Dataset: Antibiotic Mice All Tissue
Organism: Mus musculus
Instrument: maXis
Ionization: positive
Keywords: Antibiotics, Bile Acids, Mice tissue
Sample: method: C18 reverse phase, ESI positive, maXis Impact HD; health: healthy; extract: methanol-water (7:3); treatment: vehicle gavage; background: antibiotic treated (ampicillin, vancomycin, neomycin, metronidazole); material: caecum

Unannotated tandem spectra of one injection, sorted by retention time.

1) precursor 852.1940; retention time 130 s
++++ (over 70%): 231.170. +++ (30 to 70%): 622.035. ++ (10 to 30%): 233.149 232.175 204.084 132.102. + (up to 10%): 623.039 526.098 387.106 312.161 229.152 208.171 205.095 186.167 168.067 138.052 136.087.

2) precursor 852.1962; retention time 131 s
++++ (over 70%): 231.170. +++ (30 to 70%): 622.024. ++ (10 to 30%): 232.175 204.082 185.162. + (up to 10%): 621.969 423.079 405.250 390.228 320.155 274.085 246.139 229.159 187.145 168.064 146.168 133.048 132.102.

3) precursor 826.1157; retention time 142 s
++++ (over 70%): 622.027. +++ (30 to 70%): 188.070. ++ (10 to 30%): 623.033 205.097. + (up to 10%): 624.048 621.924 366.118 274.121 206.102 204.085 190.072 189.072 186.068 168.065 151.056 147.082 146.057 132.085.

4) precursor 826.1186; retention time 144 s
++++ (over 70%): 622.026. +++ (30 to 70%): 188.070. ++ (10 to 30%): 623.030 205.095. + (up to 10%): 624.036 539.990 206.099 204.088 189.125 189.073 159.092 146.061 130.064.

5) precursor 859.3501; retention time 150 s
++++ (over 70%): 204.086. +++ (30 to 70%): 704.349 366.137 163.059. ++ (10 to 30%): 705.349 532.263 528.190 325.114 274.094 173.092 168.068. + (up to 10%): 535.250 501.265 454.223 367.141 292.106 186.075 145.050.

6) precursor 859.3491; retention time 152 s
++++ (over 70%): 704.344 204.086. +++ (30 to 70%): 366.139 163.060. ++ (10 to 30%): 705.349 528.190 454.216 325.111 173.094. + (up to 10%): 690.246 535.743 535.250 532.262 367.150 274.140 186.073 168.066 145.051.

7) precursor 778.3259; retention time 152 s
++++ (over 70%): 204.086. +++ (30 to 70%): 704.346. ++ (10 to 30%): 705.351 532.254 501.274 366.138 274.135 186.074 173.092 163.062 145.052 138.054. + (up to 10%): 690.239 528.203 454.218 325.119 168.067 126.053.

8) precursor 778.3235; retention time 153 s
++++ (over 70%): 204.086. +++ (30 to 70%): 704.345 173.092 163.060. ++ (10 to 30%): 705.348 532.264 501.271 366.140 186.076 168.066 145.050 138.054. + (up to 10%): 528.194 431.220 329.179 274.138 205.092 126.054.

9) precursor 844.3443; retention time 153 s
++++ (over 70%): 204.086. +++ (30 to 70%): 704.345 366.139 173.091 163.060. ++ (10 to 30%): 705.351 532.263 501.269 431.215 274.139 205.090 145.046. + (up to 10%): 706.337 704.285 535.250 528.189 186.077 174.091.

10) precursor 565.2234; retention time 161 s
++++ (over 70%): 134.097. ++ (10 to 30%): 223.107 197.128. + (up to 10%): 475.192 403.162 385.156 367.162 349.147 344.150 339.148 315.117 305.146 219.080 217.083 213.130 195.117 136.060 130.087.

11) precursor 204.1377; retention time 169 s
++++ (over 70%): 120.082 103.054. ++ (10 to 30%): 146.064 132.082 130.087 130.066 121.085 104.056 91.050 84.078. + (up to 10%): 147.113 136.075 129.101 123.082 116.982 80.059.

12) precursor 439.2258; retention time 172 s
++++ (over 70%): 215.139. +++ (30 to 70%): 356.146 143.119 110.072. ++ (10 to 30%): 424.144 396.151 378.141 352.195 267.112 239.116 227.102 221.101 216.141 199.106 171.113 162.105 136.075. + (up to 10%): 354.166.

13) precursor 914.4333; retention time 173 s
++++ (over 70%): 914.429. +++ (30 to 70%): 686.282 669.255. ++ (10 to 30%): 897.408 687.282 670.263 668.266 652.227 599.252 582.231. + (up to 10%): 651.242 600.250 583.232 565.198 501.199 471.191 357.152 229.156.

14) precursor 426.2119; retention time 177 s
++++ (over 70%): 244.162. +++ (30 to 70%): 217.083 181.057 177.053. ++ (10 to 30%): 389.168 343.173 265.117 245.177 245.073 237.119 226.152 215.149 214.124 213.119 199.076 147.111 136.072 102.054.

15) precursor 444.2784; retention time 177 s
++++ (over 70%): 171.148. +++ (30 to 70%): 199.150 175.105. ++ (10 to 30%): 246.137 201.117 200.147 171.112 169.102 157.105 143.121 129.096 129.064 118.087 101.070 84.040. + (up to 10%): 173.099 159.086 141.106.

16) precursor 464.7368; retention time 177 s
++++ (over 70%): 136.076. +++ (30 to 70%): 201.122 147.077. ++ (10 to 30%): 422.226 380.154 337.207 318.168 309.126 221.119 221.097 217.124 215.140 203.108 199.107 171.110 120.081 110.070 86.095.

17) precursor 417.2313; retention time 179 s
++++ (over 70%): 151.038. ++ (10 to 30%): 213.083 201.122 184.073 169.057 110.070. + (up to 10%): 227.098 223.080 215.095 185.086 175.116 171.108 159.110 147.116 130.088 129.099 116.066 102.056.

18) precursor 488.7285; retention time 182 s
++++ (over 70%): 120.081. +++ (30 to 70%): 343.207 276.135. ++ (10 to 30%): 458.238 277.137 255.146 205.095 191.116 177.103 143.119. + (up to 10%): 373.202 347.170 272.173 272.120 242.116 231.112 175.117 121.084.

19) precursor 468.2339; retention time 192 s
++++ (over 70%): 183.151. +++ (30 to 70%): 425.214 297.194 212.101 211.141 136.077 110.073 86.095. ++ (10 to 30%): 325.191 223.106 215.140 213.116 187.108 186.088 175.116 158.093 155.077 146.061.

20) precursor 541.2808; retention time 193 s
++++ (over 70%): 187.144. ++ (10 to 30%): 215.139 188.145. + (up to 10%): 502.303 480.169 393.152 388.250 310.176 278.109 275.171 258.144 257.157 213.123 200.139 199.107 147.109 136.075 101.067.

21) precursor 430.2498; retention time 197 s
++++ (over 70%): 229.155. +++ (30 to 70%): 228.130 217.135 201.123 169.136. ++ (10 to 30%): 300.160 230.157 229.118 215.139 203.121 200.140 197.129 189.121 184.074 183.111 173.127 157.134 86.098.

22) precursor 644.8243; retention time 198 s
++++ (over 70%): 214.118. +++ (30 to 70%): 285.154. ++ (10 to 30%): 628.300 602.327 529.225 512.204 430.157 416.256 400.182 383.154 345.226 316.114 301.112 232.140 197.093 186.125 186.087. + (up to 10%): 215.123.

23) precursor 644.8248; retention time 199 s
++++ (over 70%): 214.119. +++ (30 to 70%): 285.155 232.139. ++ (10 to 30%): 644.827 602.332 530.215 529.227 512.316 430.160 416.263 400.185 399.225 383.159 301.113 215.122 197.093 186.125 186.086.

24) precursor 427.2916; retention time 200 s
++++ (over 70%): 184.074. +++ (30 to 70%): 215.140. ++ (10 to 30%): 185.165 104.108 86.096. + (up to 10%): 245.137 234.125 229.155 209.137 201.124 200.143 185.079 169.132 164.119 130.087 125.000 120.080 110.072.

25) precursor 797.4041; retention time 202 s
++++ (over 70%): 599.343 583.272. +++ (30 to 70%): 581.330 528.304 486.254 415.219 397.209 268.167 215.140 203.102. ++ (10 to 30%): 584.278 482.302 468.241 326.172 314.166 286.174 274.137 243.132.

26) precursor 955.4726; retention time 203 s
++++ (over 70%): 741.341. +++ (30 to 70%): 742.349 482.301. ++ (10 to 30%): 955.467 642.281 483.295 474.185 268.167 215.140. + (up to 10%): 743.344 723.344 714.334 713.350 475.197 454.223 201.125 186.117 169.098.

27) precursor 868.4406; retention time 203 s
++++ (over 70%): 654.310. +++ (30 to 70%): 868.440 655.312. ++ (10 to 30%): 626.319 555.242 482.297 268.166 215.139 169.099. + (up to 10%): 656.317 636.313 486.217 468.248 387.148 339.199 314.204 269.175 186.124.

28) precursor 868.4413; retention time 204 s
++++ (over 70%): 654.310. +++ (30 to 70%): 655.315. ++ (10 to 30%): 868.442 626.319 555.245 482.298 268.165 215.140. + (up to 10%): 866.481 656.315 636.298 486.221 468.248 454.234 441.201 387.152 339.205 169.100.

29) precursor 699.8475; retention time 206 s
++++ (over 70%): 229.156. +++ (30 to 70%): 699.851. ++ (10 to 30%): 567.287 362.166 351.209 334.083 323.202 215.139 213.121 116.068. + (up to 10%): 529.256 383.218 255.148 244.127 231.174 207.067 161.095 129.096.

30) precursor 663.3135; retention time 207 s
++++ (over 70%): 628.345. +++ (30 to 70%): 629.348 386.174 202.079. ++ (10 to 30%): 535.214 517.206 459.216 391.161 368.155 352.100 303.127 257.124 229.156 215.141 208.063 203.098 175.119 145.063.

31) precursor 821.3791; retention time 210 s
++++ (over 70%): 821.380. +++ (30 to 70%): 716.338 699.310 698.326 603.254 586.233 388.166 159.092. ++ (10 to 30%): 804.351 700.316 671.329 585.243 568.214 502.207 386.210 331.137 273.117 216.101.

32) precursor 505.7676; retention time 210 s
++++ (over 70%): 229.155. ++ (10 to 30%): 252.111 235.084 230.156 136.078 129.102. + (up to 10%): 454.171 403.179 367.137 277.111 244.099 229.107 217.134 190.054 187.110 177.051 159.089 110.070.

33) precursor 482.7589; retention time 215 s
++++ (over 70%): 187.143. +++ (30 to 70%): 308.197 215.139 177.053. ++ (10 to 30%): 373.183 226.119 220.096 185.165. + (up to 10%): 322.211 300.151 251.147 216.139 213.086 209.083 201.120 188.146 187.105 136.075.

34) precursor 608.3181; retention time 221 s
++++ (over 70%): 263.138. +++ (30 to 70%): 494.250 387.168 347.181 319.182 259.104 249.124 244.163. ++ (10 to 30%): 601.324 502.253 405.181 373.202 293.147 231.113 215.138 206.101 120.081 101.072.

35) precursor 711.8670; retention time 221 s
++++ (over 70%): 229.155. ++ (10 to 30%): 230.156 213.161 208.064 190.052 185.163. + (up to 10%): 711.865 710.359 709.353 709.291 646.325 597.834 334.093 328.182 244.133 213.122 177.056 175.114.

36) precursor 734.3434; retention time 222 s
++++ (over 70%): 213.125. +++ (30 to 70%): 159.092. ++ (10 to 30%): 734.342 590.292 502.205 388.163 387.184 386.198 360.147 359.132 330.169 272.160 233.149 229.146 217.126 207.064 190.050 177.054.

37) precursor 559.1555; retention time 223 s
++++ (over 70%): 162.055. +++ (30 to 70%): 190.050. ++ (10 to 30%): 208.063 163.058. + (up to 10%): 377.278 329.184 215.141 214.156 213.119 209.063 201.115 187.106 177.056 173.130 159.116 136.075 129.103 86.097.

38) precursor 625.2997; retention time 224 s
++++ (over 70%): 622.032. +++ (30 to 70%): 623.034. ++ (10 to 30%): 540.011 274.117 187.108. + (up to 10%): 558.018 541.007 477.988 455.989 411.204 393.975 331.957 292.128 235.110 222.095 207.111 188.111 120.082.

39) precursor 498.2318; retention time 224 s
++++ (over 70%): 203.103. +++ (30 to 70%): 120.082. ++ (10 to 30%): 496.256 350.211 316.163 298.146 217.132 215.137 204.103 201.124 185.096 177.052 173.127 169.094 147.044 146.060 141.101 136.080.

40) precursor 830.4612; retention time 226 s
++++ (over 70%): 399.226 300.157. +++ (30 to 70%): 830.468 512.310 413.240 328.188 229.156. ++ (10 to 30%): 713.386 626.345 513.308 467.287 400.222 319.163 263.139 213.160 213.124 207.061 202.083.

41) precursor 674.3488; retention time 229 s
++++ (over 70%): 229.155. ++ (10 to 30%): 330.204 186.086. + (up to 10%): 674.356 672.399 672.346 518.240 402.212 387.153 331.207 263.137 243.135 230.158 220.147 215.139 201.125 136.074 120.081.

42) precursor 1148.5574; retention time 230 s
++++ (over 70%): 1148.561. ++ (10 to 30%): 756.344. + (up to 10%): 1131.519 1032.469 1031.492 935.453 886.415 885.421 884.414 867.372 823.367 822.367 757.363 739.320 694.328 693.326 627.310 456.243.

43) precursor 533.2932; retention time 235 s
++++ (over 70%): 225.160. +++ (30 to 70%): 263.140 253.156 245.151 243.169 177.055 130.088 120.081 116.071. ++ (10 to 30%): 533.290 309.086 226.167 215.140 211.148 178.054 130.052 126.026 112.077.

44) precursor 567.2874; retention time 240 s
++++ (over 70%): 136.076. +++ (30 to 70%): 437.250 293.116 265.119. ++ (10 to 30%): 438.256 350.137 306.158 266.122 235.120. + (up to 10%): 419.239 350.184 340.196 294.117 292.130 220.095 207.123 202.087 137.080.

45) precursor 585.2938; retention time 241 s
++++ (over 70%): 166.050. ++ (10 to 30%): 295.165 138.055 120.080. + (up to 10%): 585.295 296.170 279.135 277.155 251.140 233.163 213.122 184.073 181.100 170.117 167.053 126.058 122.061 116.072.

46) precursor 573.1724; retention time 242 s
++++ (over 70%): 162.055. +++ (30 to 70%): 190.050. ++ (10 to 30%): 222.074 207.064. + (up to 10%): 316.075 233.166 215.138 213.128 208.060 191.057 177.052 175.117 175.040 173.092 163.059 157.137 156.065 146.058.

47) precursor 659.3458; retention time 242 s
++++ (over 70%): 215.139. ++ (10 to 30%): 302.169 187.144 177.055. + (up to 10%): 532.254 316.187 300.115 263.139 261.160 233.149 228.137 217.083 216.151 201.124 201.107 173.128 162.055 159.095.

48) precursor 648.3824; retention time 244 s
++++ (over 70%): 597.328 500.275 482.265. +++ (30 to 70%): 633.350 567.317 518.286 452.254 405.202 387.191 369.181 229.155. ++ (10 to 30%): 536.296 464.255 374.243 359.196 351.170 341.186 339.170.

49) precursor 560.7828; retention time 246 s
++++ (over 70%): 398.169 380.144 251.101 223.108. +++ (30 to 70%): 229.153. ++ (10 to 30%): 493.236 399.170 381.148 370.169 333.183 287.135 231.169 224.111 187.107 186.085 136.076 120.084 86.098.

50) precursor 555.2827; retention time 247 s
++++ (over 70%): 136.039. ++ (10 to 30%): 265.155 229.157 221.127 215.139 201.123 136.077. + (up to 10%): 555.281 511.254 267.169 249.121 243.134 211.143 187.148 183.150 177.996 137.045 110.067.

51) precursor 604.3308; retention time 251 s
++++ (over 70%): 263.103. +++ (30 to 70%): 295.168 235.108. ++ (10 to 30%): 376.186 348.194 323.158 313.172 264.107 263.142 236.119 229.152 227.178 182.082 147.079 143.120 136.075 116.071 86.094.

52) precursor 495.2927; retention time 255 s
++++ (over 70%): 184.074. +++ (30 to 70%): 480.278 126.023. ++ (10 to 30%): 478.292 462.265 355.266 337.253 247.146 219.149 215.138 208.064 126.007 120.081. + (up to 10%): 265.179 260.101 161.136 130.051 104.107.

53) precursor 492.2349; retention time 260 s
++++ (over 70%): 120.082. +++ (30 to 70%): 410.257 249.148. ++ (10 to 30%): 411.257 351.180 315.089 250.157 233.162 221.152 220.143 213.123 202.103 184.075 144.103 116.073 110.069 86.094 85.026.

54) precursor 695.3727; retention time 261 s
++++ (over 70%): 462.264. ++ (10 to 30%): 614.325 498.297 480.279 463.271 438.290 338.265 337.253 208.065 177.126 177.057. + (up to 10%): 622.046 481.301 468.289 415.131 319.238 242.117 188.039.

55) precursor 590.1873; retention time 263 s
++++ (over 70%): 207.064. +++ (30 to 70%): 175.038. ++ (10 to 30%): 263.141 208.068 162.056 147.043 120.083. + (up to 10%): 299.162 281.151 229.114 214.074 196.060 190.048 185.163 176.035 159.089 136.078 86.099.

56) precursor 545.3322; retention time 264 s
++++ (over 70%): 176.108. ++ (10 to 30%): 317.189 289.190 177.109. + (up to 10%): 291.167 290.196 229.151 227.174 211.144 199.178 178.113 178.083 177.056 175.117 146.058 136.075 120.080 116.072.

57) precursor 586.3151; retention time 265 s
++++ (over 70%): 185.165. +++ (30 to 70%): 213.161. ++ (10 to 30%): 173.093 120.081. + (up to 10%): 452.218 367.234 347.222 314.206 263.137 214.162 201.122 191.118 187.147 186.168 147.114 145.097 129.099 86.097.

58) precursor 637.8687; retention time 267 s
++++ (over 70%): 227.176. +++ (30 to 70%): 326.244 199.180. ++ (10 to 30%): 425.312 327.245 228.180 199.144. + (up to 10%): 637.874 588.375 489.306 475.290 397.320 376.226 362.210 312.227 281.223 171.150 136.076.

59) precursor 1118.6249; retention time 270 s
++++ (over 70%): 531.257. +++ (30 to 70%): 1118.627 532.258. ++ (10 to 30%): 694.326. + (up to 10%): 871.495 695.328 589.373 560.379 538.256 533.266 489.331 475.282 425.313 385.184 326.242 248.130 208.065 192.063.

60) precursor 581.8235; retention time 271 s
++++ (over 70%): 213.160 185.165. +++ (30 to 70%): 327.206 120.081. ++ (10 to 30%): 494.249 493.254 474.287 293.211 288.201 259.106 251.074 235.124 234.119 228.138 214.157 199.146 186.171 175.118.

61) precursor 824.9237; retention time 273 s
++++ (over 70%): 203.103. +++ (30 to 70%): 229.155. ++ (10 to 30%): 824.922 462.267 387.152 274.105 204.108 136.077. + (up to 10%): 630.260 498.292 480.280 337.251 272.122 230.160 207.066 201.090 177.055 86.098.

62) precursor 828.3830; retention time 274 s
++++ (over 70%): 229.154. +++ (30 to 70%): 203.102. ++ (10 to 30%): 387.148 230.159 159.093 136.078. + (up to 10%): 630.249 574.231 573.232 480.276 462.266 392.219 274.105 272.121 254.109 201.090 116.068 86.096.

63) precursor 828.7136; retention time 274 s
++++ (over 70%): 229.155. ++ (10 to 30%): 387.153 274.105 230.161 203.101. + (up to 10%): 630.251 573.225 545.232 480.279 462.280 392.224 316.194 254.113 244.129 231.165 230.127 204.108 159.089.

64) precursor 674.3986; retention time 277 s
++++ (over 70%): 187.144. +++ (30 to 70%): 286.176 215.140. ++ (10 to 30%): 359.261 188.145 157.135 147.113 120.084. + (up to 10%): 672.357 443.353 384.237 246.181 231.167 229.156 216.144 197.133 165.089 159.090.

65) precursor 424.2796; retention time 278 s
++++ (over 70%): 213.124. ++ (10 to 30%): 323.096 147.047 116.071. + (up to 10%): 344.219 291.060 259.171 242.024 214.130 201.053 199.069 187.113 170.066 145.031 132.082 119.051 117.034 84.080.

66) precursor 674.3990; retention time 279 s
++++ (over 70%): 187.144. +++ (30 to 70%): 286.176 215.140. ++ (10 to 30%): 263.138 246.178 216.146 185.130 147.114. + (up to 10%): 671.359 656.289 497.284 356.231 326.241 313.181 300.155 287.176 188.149 120.079.

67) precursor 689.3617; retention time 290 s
++++ (over 70%): 192.067. ++ (10 to 30%): 689.362 480.282 462.267 309.208 263.141 187.110 185.169 174.059 159.114 159.097 126.021. + (up to 10%): 686.376 537.311 428.246 337.252 213.126 171.119.

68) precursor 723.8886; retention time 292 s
++++ (over 70%): 217.119. ++ (10 to 30%): 300.105 265.163 215.136 136.074. + (up to 10%): 721.397 497.573 476.175 330.166 300.139 284.174 267.179 266.124 228.134 219.112 211.148 177.056 166.060.

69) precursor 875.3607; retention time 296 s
++++ (over 70%): 177.055. +++ (30 to 70%): 291.131. ++ (10 to 30%): 857.335 593.197 565.198 465.284 464.263 439.191 229.153 207.065 178.057 120.080. + (up to 10%): 681.311 493.325 317.176 263.144 197.090 145.034.

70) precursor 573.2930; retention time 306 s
++++ (over 70%): 283.165. ++ (10 to 30%): 311.159 284.167 263.137 170.082 116.071. + (up to 10%): 312.165 285.166 267.135 264.141 239.139 215.153 172.099 159.093 154.049 120.080 110.071 86.094.

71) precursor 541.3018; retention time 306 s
++++ (over 70%): 251.177 138.092. +++ (30 to 70%): 279.171. ++ (10 to 30%): 426.242 263.136 252.179 235.145 207.151 140.108 120.082 116.072. + (up to 10%): 457.309 382.218 280.171 233.164 159.093 139.097 132.082.

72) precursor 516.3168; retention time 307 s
++++ (over 70%): 259.181. +++ (30 to 70%): 146.097 112.111. ++ (10 to 30%): 323.179 287.177 260.185 116.072. + (up to 10%): 445.289 340.282 322.268 310.184 288.178 259.137 147.100 144.082 137.059 120.082 112.082.

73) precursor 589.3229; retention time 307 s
++++ (over 70%): 220.097. ++ (10 to 30%): 267.170 221.100 116.070. + (up to 10%): 361.177 333.184 289.188 289.157 268.166 240.178 229.160 222.060 209.103 201.123 199.182 181.123 141.018 86.097.

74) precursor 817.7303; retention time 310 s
++++ (over 70%): 316.148 201.122 173.129. +++ (30 to 70%): 479.214. ++ (10 to 30%): 665.299 452.224 451.216 347.131 317.154 251.103 202.130 136.077. + (up to 10%): 814.435 638.303 637.310 465.177 397.310 355.170.
